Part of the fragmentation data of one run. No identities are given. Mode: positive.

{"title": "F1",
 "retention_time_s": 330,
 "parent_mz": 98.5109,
 "mass_to_charge": [87.0033,78.9985,88.0233,96.0033],
 "int": [100,40,30,13]}

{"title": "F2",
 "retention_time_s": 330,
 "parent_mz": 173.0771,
 "mass_to_charge": [173.0749,131.9267,156.0041,155.9716,162.0874,113.9376,132.0694,132.8867,144.0258,97.9844,140.0284,149.0002,149.9360,79.0511,128.1008,150.0178,111.9825,104.9918,161.0503,167.0085],
 "int": [100,35,17,16,14,13,12,12,12,11,10,9,9,8,8,8,7,7,7,5]}

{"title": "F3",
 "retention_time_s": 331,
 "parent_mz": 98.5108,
 "mass_to_charge": [87.0056,96.0062,85.0116,86.0246],
 "int": [100,53,50,42]}

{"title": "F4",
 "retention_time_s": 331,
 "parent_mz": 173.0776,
 "mass_to_charge": [173.0762,131.9291,149.9421,132.0046,149.9620,150.0000,117.0675,169.9460,111.0791,139.0712,151.9359,128.0410,168.9751,141.1255,99.0751,142.9488,150.9681,154.9702,132.9559],
 "int": [100,34,21,19,12,11,10,9,9,9,9,9,8,7,6,6,6,6,4]}

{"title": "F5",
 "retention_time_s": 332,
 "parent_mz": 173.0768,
 "mass_to_charge": [173.0787,150.0136,128.1064,131.0248,110.0574,132.0478,160.9893,131.9230,133.9276,131.1175,116.0678,155.9717,167.0007,114.0567,124.0197,132.8904,167.9487],
 "int": [100,16,13,11,10,9,9,9,9,8,8,8,8,7,7,7,6]}

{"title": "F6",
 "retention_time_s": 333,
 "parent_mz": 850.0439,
 "mass_to_charge": [807.9930,850.0461,808.9966,385.4480,675.9900,137.9949,523.9470,492.0419,500.1624,731.8665,215.1345,299.9279,107.9648,304.1601,639.1786,755.3231,767.8719,484.2379,582.8281,634.9063,768.1932,175.9904],
 "int": [100,55,29,9,9,8,7,7,6,6,6,6,6,6,6,6,6,6,6,6,6,5]}

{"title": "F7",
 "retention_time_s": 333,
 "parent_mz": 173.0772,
 "mass_to_charge": [173.0784,131.9273,150.0106,128.0415,153.9807,127.9759,129.9937,140.0551,131.9508,149.0055,81.0666,130.9900,150.9701,154.9637,167.0122,159.0754,132.0051,149.9397,165.9711,142.9495,133.9154,152.0602],
 "int": [100,29,14,12,11,11,10,10,9,9,9,8,8,8,7,7,7,6,6,5,5,4]}

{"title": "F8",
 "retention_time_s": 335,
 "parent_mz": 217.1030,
 "mass_to_charge": [217.1026,158.0002,199.1335,155.9712,195.1210,173.9807,152.9744,99.0817,116.9822,174.9586,128.9847,147.0553,215.0847,103.0466,142.0558,141.0080,157.9217,192.9730,135.9258,156.9783],
 "int": [100,12,12,11,11,11,10,10,10,9,8,8,8,8,8,7,7,7,6,5]}

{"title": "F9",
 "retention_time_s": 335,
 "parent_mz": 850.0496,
 "mass_to_charge": [807.9993,850.0484,809.0107,675.9832,339.9338,431.9361,451.9684,319.9333,810.9861,226.1692,523.9808,679.2900,400.8585,822.8102,227.9549,235.0873,589.3247,397.0662,275.8221,773.4304,232.9205,328.9638],
 "int": [100,38,20,16,13,12,8,8,8,7,7,7,7,7,7,7,7,7,6,6,6,6]}

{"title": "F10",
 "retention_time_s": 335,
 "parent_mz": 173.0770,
 "mass_to_charge": [173.0766,131.9261,150.0173,132.0046,122.0032,161.0644,84.9600,81.0696,162.0621,117.0664,127.0812,130.0572,155.9742,145.0986,132.9559,149.9325,150.9114,104.9909,130.9900,158.0233],
 "int": [100,40,14,11,11,11,10,10,10,9,9,8,8,7,6,6,6,6,6,5]}

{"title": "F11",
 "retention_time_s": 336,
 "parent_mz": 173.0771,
 "mass_to_charge": [173.0736,131.9280,145.0982,150.0105,149.0577,125.9862,117.0693,120.9942,97.9882,115.9982,132.0070,161.0647,131.0624,160.0650,149.9589,155.9734,168.9154],
 "int": [100,13,11,10,10,8,7,7,6,6,6,6,6,6,5,5,4]}

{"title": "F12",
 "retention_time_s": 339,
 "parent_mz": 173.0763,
 "mass_to_charge": [173.0783,131.9292,117.0628,114.9662,139.1075,149.9564,130.0162,150.0107,159.0908,115.0530,84.9562,88.0145,81.9579,145.0632,133.0619,130.9554,139.0177,81.0723],
 "int": [100,42,10,10,10,10,9,9,9,8,8,8,8,7,7,6,6,5]}

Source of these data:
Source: Mus musculus
MS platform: maXis
Sample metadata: health: autism spectrum disorder model
Title: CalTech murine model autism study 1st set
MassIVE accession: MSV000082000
